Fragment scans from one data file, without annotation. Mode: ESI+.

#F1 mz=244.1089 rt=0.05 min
vs over 50%:
226.2683 / 227.2355
s 20 to 50%:
112.0936 / 153.0731 / 225.2053
m 5 to 20%:
84.0807 / 129.0534 / 143.1025 / 152.0105 / 163.1939 / 195.1086 / 203.1709 / 214.1458 / 215.0765 / 220.0207
w up to 5%:
122.9795 / 154.1057 / 169.1648 / 186.0513 / 196.8355

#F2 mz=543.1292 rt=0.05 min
vs over 50%:
524.2333 / 525.2498
s 20 to 50%:
381.1130 / 534.1321
m 5 to 20%:
363.1764 / 380.3726 / 396.2240 / 412.3123 / 414.2817 / 415.2716 / 423.3068 / 425.2522 / 428.3683 / 429.2842 / 430.3069 / 453.4792 / 483.1774 / 498.3097 / 499.3476 / 506.3345 / 507.3341 / 526.2777

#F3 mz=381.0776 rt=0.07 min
vs over 50%:
362.2525 / 363.2701
s 20 to 50%:
234.0605 / 364.3776 / 371.6601
m 5 to 20%:
176.0644 / 188.0718 / 199.1094 / 216.0499 / 219.2286 / 233.1196 / 242.9684 / 247.1570 / 263.1467 / 265.2172 / 301.3011 / 320.2083 / 336.3032 / 337.4122 / 345.4099 / 346.1606 / 371.0117

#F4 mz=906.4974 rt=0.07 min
vs over 50%:
609.3258
s 20 to 50%:
610.4474 / 888.4691 / 889.5272
m 5 to 20%:
335.2110 / 412.3220 / 463.3535 / 464.2963 / 481.3051 / 552.3113 / 591.3330 / 592.3146 / 632.4088 / 778.5203 / 861.5608 / 870.4301 / 871.5667 / 890.5476
w up to 5%:
593.4301 / 633.5173 / 760.5200 / 862.6052

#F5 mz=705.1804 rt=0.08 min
vs over 50%:
543.2341 / 686.3632 / 687.3018
s 20 to 50%:
363.2466 / 525.2960 / 621.3879 / 645.2255 / 660.3356 / 669.3243 / 685.4095 / 688.3226
m 5 to 20%:
362.1323 / 542.4960 / 544.3029 / 557.2729 / 575.0151 / 585.2261 / 587.3571 / 588.4731 / 614.1572 / 668.3762 / 695.5542

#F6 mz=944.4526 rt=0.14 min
vs over 50%:
816.5074 / 899.7582 / 900.5945 / 926.5895 / 927.5132
s 20 to 50%:
770.5375 / 798.5256 / 882.5042 / 901.5438 / 928.4838
m 5 to 20%:
450.2901 / 519.2736 / 642.4293 / 670.3751 / 754.5482 / 799.5353 / 817.5438 / 883.5037 / 898.8556 / 909.5226 / 914.4781 / 925.7954

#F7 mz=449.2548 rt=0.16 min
vs over 50%:
332.2084 / 402.9979
s 20 to 50%:
223.0959 / 381.2330 / 430.2489 / 431.2427 / 432.2537
m 5 to 20%:
244.1671 / 288.2907 / 314.3806 / 330.3275 / 342.3110 / 359.1680 / 414.2146 / 440.0872
w up to 5%:
243.1464 / 262.0234 / 358.1068 / 365.2675 / 404.2892 / 406.3271 / 433.4370

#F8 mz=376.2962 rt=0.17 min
vs over 50%:
357.2053 / 358.2203
s 20 to 50%:
213.2574 / 260.1118 / 285.1931 / 359.2137
m 5 to 20%:
129.0773 / 228.1677 / 230.0727 / 242.3030 / 244.1414 / 246.2113 / 247.2164 / 258.3095 / 262.1464 / 286.1810 / 303.1992 / 331.2586 / 333.3288 / 339.2759 / 340.3370 / 360.2084

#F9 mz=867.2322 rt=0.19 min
vs over 50%:
705.2778 / 807.2787 / 848.6021
s 20 to 50%:
687.1855 / 808.3634 / 847.6035 / 849.4093 / 850.4772
m 5 to 20%:
543.2850 / 567.7390 / 568.4680 / 694.7108 / 706.3907 / 711.7281 / 737.5026 / 747.3646 / 806.3042 / 821.4313 / 822.3949 / 823.2351 / 829.4166 / 832.3169

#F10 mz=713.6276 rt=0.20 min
vs over 50%:
527.2815 / 694.3433 / 695.4101 / 696.3298
s 20 to 50%:
208.1362 / 528.3298 / 543.2197 / 668.2554 / 669.2881 / 670.2449
m 5 to 20%:
370.2257 / 552.4653 / 581.2799 / 585.2890 / 592.4225 / 597.2159 / 598.2861 / 599.2601 / 622.4222 / 623.4113 / 677.3983 / 697.5082

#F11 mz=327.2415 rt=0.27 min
vs over 50%:
122.1052
s 20 to 50%:
206.2230

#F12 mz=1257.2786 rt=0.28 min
vs over 50%:
785.0331 / 851.3546 / 852.3767 / 914.5654 / 931.3505 / 1029.3284 / 1137.0710 / 1212.1517 / 1238.3634
s 20 to 50%:
915.3702 / 932.3535 / 963.7814 / 1013.1963 / 1031.2367 / 1080.2401 / 1084.9585 / 1122.8108 / 1162.6792 / 1183.2897 / 1198.5332 / 1211.0153 / 1219.8553

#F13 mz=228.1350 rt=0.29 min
vs over 50%:
210.2287 / 211.2140
s 20 to 50%:
169.1460
m 5 to 20%:
114.0698 / 116.1508 / 209.1267
w up to 5%:
156.1075

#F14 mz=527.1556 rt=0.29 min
vs over 50%:
347.1656 / 365.1355
s 20 to 50%:
467.2131 / 509.2741
m 5 to 20%:
348.2914 / 366.1718 / 468.2344 / 508.4969 / 510.3040
w up to 5%:
185.0658 / 305.1682 / 407.1872

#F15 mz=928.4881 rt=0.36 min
vs over 50%:
800.4651 / 883.5227 / 884.5131 / 910.5885 / 911.5138
s 20 to 50%:
654.4111 / 754.4918 / 782.4541 / 866.5369
m 5 to 20%:
434.3275 / 626.4737 / 671.4789 / 738.4025 / 783.4490 / 801.6044 / 867.5709 / 885.5863 / 892.4415 / 893.5359 / 898.6240 / 909.6779 / 912.5591

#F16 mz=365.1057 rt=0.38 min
vs over 50%:
203.0650 / 305.1299 / 347.1908
m 5 to 20%:
185.1732 / 204.1841 / 274.1483 / 275.1021 / 306.1182 / 346.4073 / 348.2124
w up to 5%:
246.0392 / 335.1397

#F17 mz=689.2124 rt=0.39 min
vs over 50%:
509.2816 / 527.2584 / 629.2668
s 20 to 50%:
347.1340 / 365.2193
m 5 to 20%:
467.2116 / 510.3306 / 528.3142 / 569.2180 / 630.3244 / 670.5626 / 671.3149 / 672.2610
w up to 5%:
348.2724

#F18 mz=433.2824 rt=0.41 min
vs over 50%:
228.1562 / 414.2801 / 415.3154
s 20 to 50%:
315.2814 / 316.3096 / 416.3042
m 5 to 20%:
246.0762 / 263.1534 / 286.2310 / 304.1135 / 314.2357 / 319.2742 / 342.1770 / 343.2394 / 359.1714 / 365.1297 / 387.2631 / 389.2151 / 396.1677 / 397.2418 / 417.3613 / 424.1511

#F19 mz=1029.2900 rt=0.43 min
vs over 50%:
969.2826
s 20 to 50%:
867.2626
m 5 to 20%:
687.2592 / 705.3520 / 849.3925 / 909.2771 / 970.3680 / 1011.4716
w up to 5%:
868.2502

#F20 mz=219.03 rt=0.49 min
vs over 50%:
200.1340 / 201.1295
s 20 to 50%:
129.1561 / 148.1702 / 173.1824 / 175.1809
m 5 to 20%:
83.9903 / 118.0262 / 122.1346 / 147.1704 / 150.9886 / 176.1880 / 182.1508 / 202.1606
w up to 5%:
130.1256 / 174.2030

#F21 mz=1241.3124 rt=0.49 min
vs over 50%:
835.2839
s 20 to 50%:
836.3418
m 5 to 20%:
429.2054 / 691.2668 / 1097.3029 / 1169.2692
w up to 5%:
763.2483 / 1098.3134

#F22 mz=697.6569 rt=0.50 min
vs over 50%:
527.1459
s 20 to 50%:
528.2424 / 678.3829 / 679.4142 / 680.3642
m 5 to 20%:
354.2363 / 429.2545 / 529.2429 / 543.1288 / 550.1819 / 565.2493 / 607.0752 / 621.5051 / 635.9644 / 653.3366 / 654.3320 / 655.3747 / 660.2117 / 662.3311 / 681.5610 / 686.9815 / 689.2741

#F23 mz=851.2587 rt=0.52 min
vs over 50%:
509.2577 / 527.2240 / 671.2426 / 689.2284 / 791.2800
s 20 to 50%:
690.2943 / 792.2809
m 5 to 20%:
347.1101 / 365.2207 / 467.2789 / 510.3672 / 528.1852 / 552.3553 / 629.1998 / 672.3105 / 731.2783 / 831.4204 / 832.4304 / 833.3009
w up to 5%:
834.3093

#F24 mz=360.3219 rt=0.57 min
vs over 50%:
325.1378 / 341.1668 / 342.1757 / 343.2061
s 20 to 50%:
227.1000 / 228.2188 / 229.1096 / 244.2912 / 245.2153 / 247.2014
m 5 to 20%:
147.1919 / 175.2008 / 179.0940 / 185.2212 / 212.1383 / 213.1302 / 226.2592 / 246.2261 / 268.9944 / 270.1271 / 324.2695 / 351.2908

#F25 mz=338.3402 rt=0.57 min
vs over 50%:
303.3689 / 321.3307
s 20 to 50%:
319.1807 / 320.2640
m 5 to 20%:
177.1986 / 206.2362 / 207.1874 / 216.9719 / 226.2083 / 240.2786 / 247.2267 / 257.2707
w up to 5%:
248.2289

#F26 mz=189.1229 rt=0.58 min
vs over 50%:
112.0941 / 129.0598 / 172.1443
s 20 to 50%:
154.1841
m 5 to 20%:
130.1208 / 171.1733
w up to 5%:
70.0892

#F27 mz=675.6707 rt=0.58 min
vs over 50%:
656.3329 / 657.3466 / 658.3436
s 20 to 50%:
546.4105 / 630.3127 / 631.3173 / 632.2932
m 5 to 20%:
467.0118 / 512.0431 / 513.3137 / 514.2812 / 527.3608 / 529.2521 / 544.3367 / 545.3248 / 547.2574 / 560.3873 / 561.3852 / 562.5698 / 612.3604 / 638.2787 / 639.4209

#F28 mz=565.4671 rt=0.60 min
vs over 50%:
546.2997 / 547.2788
s 20 to 50%:
436.1670 / 520.2617 / 548.3264
m 5 to 20%:
402.2511 / 403.3056 / 417.2931 / 418.2661 / 419.1978 / 437.2469 / 449.2356 / 450.0962 / 451.1891 / 452.2209 / 491.0517 / 506.3195 / 521.3604 / 528.4219 / 529.2750 / 554.7885 / 555.5976

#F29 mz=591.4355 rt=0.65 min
vs over 50%:
572.3198 / 573.2971
s 20 to 50%:
475.2542 / 546.3823 / 574.3388 / 581.4722
m 5 to 20%:
248.1810 / 293.3448 / 321.1918 / 349.3120 / 428.3717 / 429.2285 / 459.2334 / 462.2607 / 470.3051 / 476.2378 / 477.2083 / 500.2159 / 544.4922 / 547.3340 / 554.2529 / 555.3466

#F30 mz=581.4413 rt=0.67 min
vs over 50%:
562.3644 / 563.2780
s 20 to 50%:
536.2904 / 564.2371 / 571.7286
m 5 to 20%:
418.3720 / 450.2207 / 451.3279 / 452.3715 / 453.3131 / 464.1994 / 465.2978 / 466.2420 / 468.2145 / 484.3025 / 490.1581 / 491.2625 / 499.5051 / 518.6022 / 537.2875 / 544.2812 / 545.3604

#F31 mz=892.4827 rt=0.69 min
vs over 50%:
609.3178 / 875.5366
s 20 to 50%:
610.4350 / 874.6349 / 876.5544
m 5 to 20%:
335.1543 / 412.3312 / 463.3860 / 464.2483 / 481.2673 / 591.4591 / 592.4297 / 618.4504 / 619.5118 / 746.4907 / 764.4835 / 820.4335 / 847.5648 / 848.5471 / 856.5188 / 857.4689 / 873.2957

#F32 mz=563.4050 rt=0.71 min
vs over 50%:
544.3649 / 545.3034
s 20 to 50%:
518.4222 / 546.2632
m 5 to 20%:
400.3027 / 415.2697 / 416.3276 / 431.2554 / 433.2119 / 434.2222 / 447.2710 / 448.2440 / 449.2223 / 450.2461 / 463.1039 / 500.3538 / 501.5808 / 519.3579 / 526.2531 / 527.4529 / 533.2471 / 553.3135

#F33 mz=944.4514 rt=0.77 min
vs over 50%:
900.5161 / 926.5262 / 927.5640
s 20 to 50%:
770.4423 / 798.3977 / 816.5461 / 817.5245 / 899.5322 / 901.5114 / 928.5247
m 5 to 20%:
670.4006 / 754.5636 / 771.4810 / 772.5052 / 799.4629 / 818.5270 / 882.4779 / 883.5016 / 902.4921 / 909.4856 / 914.5247 / 929.5013

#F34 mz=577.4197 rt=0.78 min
vs over 50%:
558.3009 / 559.3276
s 20 to 50%:
560.3398
m 5 to 20%:
333.3010 / 396.2164 / 414.2108 / 415.1521 / 445.2673 / 446.5072 / 449.3440 / 456.4212 / 459.3093 / 462.3578 / 463.5269 / 464.3873 / 471.1354 / 522.4567 / 532.3734 / 533.3350 / 540.2722 / 561.3060 / 567.5088

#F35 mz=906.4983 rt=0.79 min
vs over 50%:
609.3197
s 20 to 50%:
610.3472 / 888.5728 / 889.5312 / 890.5156
m 5 to 20%:
412.3727 / 463.3027 / 464.3734 / 481.3305 / 592.3981 / 611.3563 / 632.3848 / 870.5432 / 871.5685 / 891.5857
w up to 5%:
335.1934 / 591.4283 / 593.3795 / 633.4624 / 760.4806 / 861.5332 / 862.5072

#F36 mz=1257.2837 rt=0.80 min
vs over 50%:
851.2377
s 20 to 50%:
835.2687 / 852.2183 / 853.3130 / 997.3712 / 1097.1938 / 1239.5281
m 5 to 20%:
691.1050 / 836.3289 / 1095.8499 / 1115.4596 / 1129.3911 / 1138.3176 / 1158.5997 / 1159.3932 / 1183.3468 / 1185.5089 / 1193.1752 / 1222.0002 / 1226.9285 / 1240.4886 / 1241.5374

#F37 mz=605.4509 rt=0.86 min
vs over 50%:
586.3623 / 587.3912
s 20 to 50%:
261.9724 / 588.3230 / 595.2883 / 596.4734
m 5 to 20%:
263.1064 / 458.2602 / 459.2478 / 476.2659 / 477.2982 / 487.4817 / 489.2344 / 491.3131 / 514.9183 / 515.6975 / 560.2582 / 561.3677 / 562.2889 / 568.3054 / 569.1506 / 570.3506

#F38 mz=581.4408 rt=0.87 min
vs over 50%:
560.3355 / 561.3507 / 562.3542
s 20 to 50%:
416.2740 / 570.0742
m 5 to 20%:
417.1681 / 450.2387 / 451.3651 / 459.2338 / 461.3269 / 463.4580 / 465.1586 / 467.3886 / 494.3546 / 518.2965 / 534.4788 / 535.3204 / 536.3982 / 543.1520 / 544.2800 / 548.5010 / 563.2653

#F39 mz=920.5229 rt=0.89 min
vs over 50%:
623.3722 / 792.5549 / 875.5369 / 876.5294 / 902.5563 / 903.4954
s 20 to 50%:
481.4010 / 609.3137 / 746.4856 / 774.3241
m 5 to 20%:
412.4051 / 464.2048 / 552.3750 / 606.3051 / 646.4382 / 775.5035 / 858.6333 / 874.4792 / 884.3988 / 890.5680 / 901.4156 / 904.5548

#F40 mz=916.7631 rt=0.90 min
vs over 50%:
870.5790 / 871.5153 / 897.5370 / 898.5175
s 20 to 50%:
769.5072 / 770.4977 / 787.4973 / 788.4830 / 872.4944 / 873.5331 / 899.4763
m 5 to 20%:
641.4987 / 642.4260 / 741.5437 / 742.4901 / 786.6527 / 853.5295 / 854.5674 / 880.4911 / 885.5796 / 886.7167 / 900.4905

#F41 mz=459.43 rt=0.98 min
vs over 50%:
449.6529
s 20 to 50%:
436.2285 / 440.3008 / 441.2209 / 450.4273
m 5 to 20%:
257.2438 / 297.2044 / 309.6779 / 321.1238 / 367.1637 / 399.3287 / 427.9522 / 435.2449 / 436.9269 / 442.1716
w up to 5%:
256.1186 / 310.3877 / 330.2129 / 343.2920 / 345.3247 / 423.3615

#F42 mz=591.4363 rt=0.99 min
vs over 50%:
574.2080 / 575.2805 / 576.3203
s 20 to 50%:
583.7164 / 584.5249
m 5 to 20%:
251.0751 / 365.2534 / 431.2059 / 460.2186 / 464.3952 / 476.5722 / 478.5417 / 479.3461 / 480.3861 / 488.2397 / 530.2173 / 547.1659 / 548.3544 / 549.3232 / 556.2708 / 557.3482 / 577.4435

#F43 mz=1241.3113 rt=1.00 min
vs over 50%:
835.3254
s 20 to 50%:
836.2858
m 5 to 20%:
429.1678 / 691.2570 / 837.3114 / 1097.2864
w up to 5%:
763.1721 / 1169.2393

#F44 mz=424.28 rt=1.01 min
vs over 50%:
237.2095 / 405.3027 / 406.2625
s 20 to 50%:
265.2147 / 266.1978 / 310.1887 / 407.2407
m 5 to 20%:
140.0669 / 244.2468 / 277.2401 / 282.3403 / 308.3096 / 326.2471 / 334.2198 / 365.2884 / 378.2495 / 379.1817 / 380.2477 / 387.3302 / 388.2658 / 414.9002 / 415.9484

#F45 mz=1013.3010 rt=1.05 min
vs over 50%:
689.2960 / 851.2693 / 953.3300
s 20 to 50%:
509.2002 / 671.2451 / 833.3022
m 5 to 20%:
347.2339 / 527.2557 / 629.3100 / 690.2791 / 791.3571 / 852.3986 / 893.3206 / 954.3994 / 995.4518
w up to 5%:
672.2954 / 834.4692

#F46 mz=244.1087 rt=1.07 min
vs over 50%:
227.0638 / 228.1458 / 229.2052
s 20 to 50%:
129.1561
m 5 to 20%:
130.0969 / 132.0612 / 147.0997 / 148.1722 / 157.0340 / 171.1409 / 174.0612 / 186.1928 / 200.0247 / 204.2492 / 237.0662
w up to 5%:
113.9798 / 174.9501 / 187.1175 / 188.1294 / 205.1502

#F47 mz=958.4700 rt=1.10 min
vs over 50%:
830.4630 / 913.7314 / 914.5823 / 940.6200 / 941.5554
s 20 to 50%:
784.4551 / 812.4916 / 928.5217 / 939.5355 / 942.4893
m 5 to 20%:
450.1985 / 656.3850 / 684.3976 / 768.5278 / 813.4523 / 831.5189 / 896.5333 / 911.5640 / 912.8444 / 915.5667 / 922.6271 / 938.4805

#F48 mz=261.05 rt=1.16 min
vs over 50%:
129.0651 / 242.1728 / 243.1648
s 20 to 50%:
147.1164 / 148.1593 / 244.1799
m 5 to 20%:
84.0947 / 172.0703 / 197.0546 / 217.2182 / 224.1507 / 225.1766 / 226.1789 / 251.0062
w up to 5%:
198.1724 / 216.2394

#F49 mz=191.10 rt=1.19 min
vs over 50%:
113.1481 / 130.0437 / 173.0776
s 20 to 50%:
112.0520 / 129.0531
m 5 to 20%:
123.0124 / 131.1751 / 155.1235 / 172.0987 / 174.2053

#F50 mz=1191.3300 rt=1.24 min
vs over 50%:
1131.3313
s 20 to 50%:
867.3572 / 1029.2992 / 1132.2567
m 5 to 20%:
705.3690 / 849.3524 / 1011.3279 / 1030.3250 / 1071.2357 / 1173.4021
w up to 5%:
1172.5574

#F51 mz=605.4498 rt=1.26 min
vs over 50%:
588.2744 / 589.3036
s 20 to 50%:
444.4860 / 563.3286 / 570.3058 / 590.3267 / 597.2083 / 597.9628
m 5 to 20%:
265.1626 / 283.1504 / 435.4420 / 445.2755 / 460.2492 / 477.2144 / 478.2295 / 479.3261 / 491.4515 / 516.2271 / 517.2041 / 541.9566 / 562.2672 / 571.2990

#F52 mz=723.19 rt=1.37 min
vs over 50%:
560.4480 / 704.2118 / 705.1993
s 20 to 50%:
501.0642 / 509.4081 / 561.2988 / 574.8652 / 576.3594 / 593.3240 / 594.1378 / 607.2731 / 610.0884 / 651.2128 / 660.3661 / 677.6472 / 678.3083 / 679.3416 / 686.4058 / 706.2769
m 5 to 20%:
586.1477 / 680.4469 / 693.4265

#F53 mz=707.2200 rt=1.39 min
vs over 50%:
687.3828 / 688.3984 / 689.4193
s 20 to 50%:
543.2604 / 544.2076 / 662.3604 / 670.3346 / 690.4418 / 696.7578
m 5 to 20%:
526.2021 / 545.2430 / 577.4537 / 586.1100 / 593.4522 / 617.4976 / 642.6757 / 645.2959 / 646.3331 / 661.3109 / 663.4589 / 671.4230 / 697.7351

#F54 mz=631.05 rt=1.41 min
vs over 50%:
354.4402 / 427.3354 / 612.4299 / 613.4723
s 20 to 50%:
223.0353 / 355.3142 / 516.3816 / 586.3754 / 587.3431 / 611.7183 / 614.2978 / 620.7402 / 621.6444
m 5 to 20%:
375.2761 / 391.0114 / 468.2675 / 484.3123 / 515.4385 / 557.8439 / 570.3651 / 594.2124 / 595.3063

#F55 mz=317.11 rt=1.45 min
vs over 50%:
298.2001
s 20 to 50%:
196.0913 / 272.2003 / 282.2252 / 299.1993 / 308.0150
m 5 to 20%:
185.1379 / 197.1985 / 203.1989 / 217.2005 / 218.2049 / 226.0914 / 227.0919 / 236.2512 / 254.2225 / 256.2492 / 271.3199 / 273.1254 / 280.1750 / 281.1967 / 300.1861 / 307.1395

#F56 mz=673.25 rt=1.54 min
vs over 50%:
654.3411 / 655.2843
s 20 to 50%:
510.2322 / 628.2740 / 629.3805
m 5 to 20%:
330.1149 / 333.2952 / 359.1862 / 509.3865 / 511.2163 / 540.2993 / 543.1272 / 544.1814 / 545.2487 / 557.3595 / 615.4800 / 630.5381 / 636.5038 / 637.4309 / 656.2968 / 663.1397 / 664.0913

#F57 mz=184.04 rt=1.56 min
vs over 50%:
165.0515 / 166.1542
m 5 to 20%:
155.0842 / 156.1720 / 167.1313
w up to 5%:
112.0418 / 142.1177

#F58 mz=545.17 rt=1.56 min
vs over 50%:
526.2701 / 527.3110
s 20 to 50%:
365.1880 / 528.3024 / 535.0741 / 536.1859
m 5 to 20%:
364.2180 / 383.2318 / 398.2676 / 413.3475 / 414.3828 / 415.2094 / 416.2249 / 424.0157 / 425.2458 / 426.3750 / 431.2148 / 454.6869 / 455.6719 / 500.2274 / 501.2081 / 509.4514

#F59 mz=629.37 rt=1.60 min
vs over 50%:
426.3731
s 20 to 50%:
354.2658 / 610.2858 / 611.3611
m 5 to 20%:
223.0433 / 304.1588 / 305.0086 / 345.2368 / 417.3721 / 427.2856 / 467.3314 / 482.2049 / 507.3264 / 584.4502 / 593.3161 / 612.2595 / 619.5513 / 620.2982
w up to 5%:
355.2750 / 389.9714 / 498.3256 / 557.2573

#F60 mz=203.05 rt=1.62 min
vs over 50%:
86.0975 / 185.1058
s 20 to 50%:
143.1561 / 156.1632 / 157.1624 / 184.1346
m 5 to 20%:
118.1478 / 136.0781 / 139.1589 / 144.1455 / 161.1581 / 172.1308 / 175.1922 / 179.9915 / 186.1947 / 192.1401
w up to 5%:
160.1875

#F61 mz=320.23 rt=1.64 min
vs over 50%:
204.1272 / 301.2280
s 20 to 50%:
261.1904 / 302.1937 / 303.2633
m 5 to 20%:
202.1598 / 205.2039 / 229.2421 / 230.1560 / 245.1664 / 260.2887 / 273.2702 / 274.2164 / 275.1275 / 278.2260 / 283.1551 / 304.3123 / 310.1395 / 310.9613 / 311.9781
w up to 5%:
186.0936 / 284.1391

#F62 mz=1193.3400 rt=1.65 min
vs over 50%:
1132.3158
s 20 to 50%:
1030.4081 / 1131.3142 / 1133.3407
m 5 to 20%:
705.2579 / 849.3304 / 867.3357 / 868.3682 / 869.3729 / 1011.4449 / 1012.2987 / 1013.2600 / 1029.3715 / 1031.3698 / 1071.6127 / 1072.4752 / 1134.3325 / 1173.4678 / 1174.3337 / 1175.3347
w up to 5%:
1032.3787

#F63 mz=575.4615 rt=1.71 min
vs over 50%:
556.2828 / 557.3051
s 20 to 50%:
346.1951 / 530.3733 / 558.2979
m 5 to 20%:
321.3289 / 333.3528 / 347.2722 / 412.2983 / 413.2191 / 428.2467 / 429.1607 / 446.2330 / 455.2984 / 460.3606 / 462.2928 / 485.3619 / 513.0856 / 531.2814 / 538.4670 / 539.3513 / 565.6473

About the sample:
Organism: Bacillus
Instrument: LTQ FT
Material: bacterial colony
Method: nanoDESI LTQ FT
Title: MS/MS networking guided analysis of molecule and gene cluster families - Figure 1
